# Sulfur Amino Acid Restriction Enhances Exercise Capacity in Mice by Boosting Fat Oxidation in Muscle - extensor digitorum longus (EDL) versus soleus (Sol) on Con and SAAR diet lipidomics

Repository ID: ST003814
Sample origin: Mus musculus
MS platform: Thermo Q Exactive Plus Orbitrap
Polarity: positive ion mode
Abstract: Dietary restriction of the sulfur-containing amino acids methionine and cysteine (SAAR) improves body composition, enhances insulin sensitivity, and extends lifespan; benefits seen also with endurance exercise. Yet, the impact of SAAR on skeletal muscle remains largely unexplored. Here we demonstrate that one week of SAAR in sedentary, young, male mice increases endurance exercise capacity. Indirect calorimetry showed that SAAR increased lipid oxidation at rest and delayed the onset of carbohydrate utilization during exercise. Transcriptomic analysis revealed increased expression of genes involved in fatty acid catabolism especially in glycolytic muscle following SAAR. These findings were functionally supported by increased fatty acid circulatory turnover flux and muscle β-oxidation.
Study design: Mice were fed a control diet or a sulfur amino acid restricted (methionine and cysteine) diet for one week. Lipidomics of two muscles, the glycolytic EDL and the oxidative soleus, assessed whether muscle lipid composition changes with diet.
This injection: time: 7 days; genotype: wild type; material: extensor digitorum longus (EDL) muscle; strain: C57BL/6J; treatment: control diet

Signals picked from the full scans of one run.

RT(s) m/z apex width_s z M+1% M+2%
945 810.569 4.1e5 14 - - -
945 667.446 3.2e5 10 - - -
946 804.568 1.1e6 21 1 63 -
946 892.693 5.4e5 21 - - -
946 765.252 4.9e5 15 1 41 -
946 681.049 4.3e5 15 - - -
946 739.573 3.9e5 10 - - -
946 817.562 3.6e5 14 - - -
946 327.267 3.6e5 7 - - -
947 796.563 2.6e6 21 1 63 17
947 790.552 7.5e5 22 1 69 -
947 668.467 5.1e5 12 - - -
947 814.431 3.9e5 8 - - -
949 749.537 9.8e5 21 - - -
949 695.499 5.8e5 6 - - -
949 806.619 5.6e5 18 1 70 -
949 789.532 4.6e5 21 - - -
949 739.524 4.1e5 15 - - -
949 812.944 3.9e5 8 - - -
949 818.583 3.8e5 17 - - -
950 822.578 2.0e6 21 1 64 14
950 822.598 7.5e5 11 1 50 -
950 264.268 7.0e5 11 - - -
950 311.257 6.1e5 15 - - -
950 798.600 5.4e5 15 1 55 -
950 787.515 5.2e5 10 - - -
952 790.631 2.5e6 11 1 60 17
952 836.593 9.1e5 21 - - -
952 310.310 5.3e5 14 - - -
952 620.597 5.0e5 8 - - -
952 842.627 3.6e5 7 1 80 -
953 822.641 1.5e6 14 1 47 -
953 964.780 8.3e5 17 1 57 -
953 523.435 8.1e5 11 - - -
953 282.279 7.4e5 13 - - -
953 667.612 7.3e5 50 - - -
953 454.367 5.1e5 8 1 27 -
953 495.440 4.1e5 8 - - -
953 918.738 3.9e5 13 - - -
954 580.566 2.8e6 10 1 42 7
954 562.555 1.5e6 10 1 45 -
954 808.665 9.5e5 11 1 47 -
954 686.571 6.8e5 6 1 52 -
954 539.445 4.5e5 8 1 51 -
954 702.320 4.2e5 15 - - -
954 679.469 3.9e5 8 - - -
954 589.555 3.6e5 7 - - -
954 700.363 3.2e5 7 - - -
956 828.649 1.2e6 13 1 55 19
956 740.619 1.2e6 8 1 47 -
956 568.566 1.2e6 10 1 36 -
956 572.524 1.1e6 10 1 37 -
956 849.599 8.2e5 10 - - -
956 827.618 5.9e5 8 - - -
956 624.519 4.7e5 8 - - -
957 615.495 2.5e6 10 1 37 -
957 575.503 2.4e6 11 1 36 -
957 337.273 1.4e6 15 1 29 -
957 710.592 1.1e6 31 1 39 -
957 638.572 9.6e5 7 1 32 -
957 593.514 8.2e5 11 1 48 -
957 638.656 6.4e5 17 1 50 -
957 866.662 6.2e5 14 1 60 -
957 664.671 5.8e5 13 1 46 -
957 666.686 5.0e5 13 - - -
957 639.495 4.1e5 10 1 53 -
957 779.443 4.0e5 17 - - -
957 537.487 3.9e5 11 - - -
958 692.618 1.6e6 8 1 48 -
958 652.672 1.1e6 11 1 46 -
958 802.571 7.6e5 10 1 47 -
958 944.754 5.7e5 17 1 57 -
958 838.629 5.3e5 13 1 61 -
958 811.666 4.2e5 6 - - -
958 926.723 3.5e5 7 - - -
960 480.513 1.3e6 8 1 30 -
960 677.469 1.0e6 10 1 51 -
960 848.653 6.6e5 8 1 65 -
960 670.337 5.8e5 205 - - -
960 748.585 5.4e5 8 1 51 -
960 493.498 4.8e5 29 - - -
960 694.706 3.6e5 7 - - -
961 806.647 2.0e6 8 1 52 -
961 515.338 1.6e6 15 1 33 -
961 689.511 1.1e6 8 1 48 -
961 465.264 1.1e6 15 1 40 -
961 839.699 9.7e5 10 1 50 -
961 507.441 8.9e5 10 1 35 -
961 766.633 5.4e5 10 1 65 -
961 479.482 4.7e5 17 - - -
961 634.649 3.9e5 8 - - -
961 667.529 3.6e5 7 - - -
961 644.598 3.5e5 10 - - -
961 712.587 3.1e5 10 - - -
963 824.653 9.9e5 8 1 46 -
963 833.709 8.2e5 10 1 55 -
963 766.654 7.9e5 10 1 55 -
963 702.648 6.3e5 89 - - -
963 734.738 5.8e5 13 1 51 -
963 735.574 3.9e5 13 - - -
963 277.179 3.4e5 105 - - -
963 874.669 3.3e5 8 - - -
963 510.524 3.3e5 38 - - -
964 598.540 1.5e6 11 1 36 -
964 665.511 1.2e6 10 1 44 -
964 339.289 1.0e6 21 1 24 -
964 826.571 9.4e5 13 1 56 -
964 643.529 8.4e5 10 1 47 -
964 762.623 4.6e5 13 1 49 -
964 688.587 4.4e5 8 1 43 -
964 445.367 4.2e5 25 - - -
964 640.624 3.4e5 10 - - -
964 966.796 3.4e5 20 - - -
965 842.662 2.1e6 21 1 49 17
965 641.511 1.7e6 13 1 43 -
965 792.670 1.6e6 13 1 60 16
965 718.634 1.0e6 13 1 51 -
965 742.635 7.3e5 11 1 52 -
965 664.587 5.7e5 11 - - -
967 649.660 2.2e6 13 1 42 13
967 501.430 7.6e5 8 1 36 -
967 736.765 6.9e5 11 1 57 -
967 722.750 4.1e5 8 - - -
967 920.754 3.2e5 27 1 60 -
968 774.600 2.4e6 13 1 50 13
968 429.372 1.8e6 22 1 30 -
968 823.665 1.7e6 11 1 36 -
968 756.590 1.6e6 17 1 41 -
968 601.519 9.6e5 14 1 37 -
968 523.436 7.8e5 8 1 33 -
968 650.536 6.0e5 17 1 44 -
968 564.498 4.5e5 8 - - -
968 750.781 3.7e5 8 - - -
968 714.659 3.6e5 138 - - -
968 645.655 3.6e5 8 - - -
970 827.699 2.1e6 11 1 43 -
970 939.849 1.3e6 13 1 72 23
970 830.605 1.0e6 10 1 61 -
970 619.529 7.0e5 14 - - -
971 796.665 1.8e6 10 1 51 -
971 664.696 1.5e6 11 1 60 -
971 947.911 9.8e5 11 1 76 22
971 647.670 6.3e5 10 1 35 -
971 628.493 4.2e5 7 - - -
971 734.775 3.7e5 10 - - -
971 946.771 3.5e5 34 1 63 -
971 637.623 3.4e5 78 1 51 -
971 936.750 3.3e5 75 - - -
972 836.657 2.1e6 11 1 50 14
972 552.571 1.6e6 11 1 36 -
974 710.571 5.6e5 10 1 38 -
974 382.346 3.3e5 8 - - -
974 691.527 3.2e5 11 - - -
975 806.605 2.6e6 13 1 48 9
975 786.681 2.0e6 10 1 56 13
975 520.472 1.7e6 10 1 41 -
975 576.572 1.5e6 10 1 43 -
975 768.734 1.5e6 13 1 52 -
975 624.556 8.5e5 14 1 45 -
975 698.255 8.2e5 10 1 60 35
975 714.686 7.5e5 15 1 41 -
975 782.605 6.6e5 21 - - -
975 607.470 6.5e5 8 1 52 -
975 800.616 6.2e5 11 1 46 -
975 808.664 6.1e5 14 1 58 -
975 700.607 4.7e5 45 - - -
975 672.556 4.7e5 10 1 44 -
975 727.682 4.5e5 11 - - -
975 628.587 3.7e5 8 - - -
975 642.567 3.1e5 8 - - -
977 742.718 2.4e6 14 1 51 13
977 770.749 1.8e6 13 1 56 16
977 742.588 1.2e6 10 1 46 31
977 642.603 1.1e6 11 1 36 -
977 656.619 8.6e5 10 1 48 33
977 788.639 5.9e5 13 1 49 -
977 597.428 5.3e5 10 - - -
977 728.572 5.1e5 8 1 57 -
977 808.581 4.4e5 13 - - -
977 906.849 4.3e5 11 1 66 -
977 285.242 3.1e5 17 - - -
978 868.678 1.0e6 13 1 52 -
978 524.540 8.1e5 18 1 38 -
978 600.520 5.9e5 13 - - -
978 691.485 5.1e5 10 1 48 -
978 756.605 4.1e5 8 - - -
978 757.608 3.2e5 6 - - -
979 593.467 2.6e6 10 1 39 -
979 812.697 1.9e6 8 1 52 -
979 507.513 1.1e6 15 1 39 -
979 756.634 1.1e6 11 1 49 -
979 776.653 8.4e5 11 1 56 -
979 386.341 7.3e5 11 - - -
979 680.572 5.3e5 8 - - -
979 834.679 5.2e5 10 1 55 -
979 739.703 3.9e5 49 1 57 -
979 965.864 3.8e5 22 1 80 -
981 830.663 5.7e5 13 1 57 -
981 743.677 5.3e5 42 - - -
981 508.415 5.2e5 7 - - -
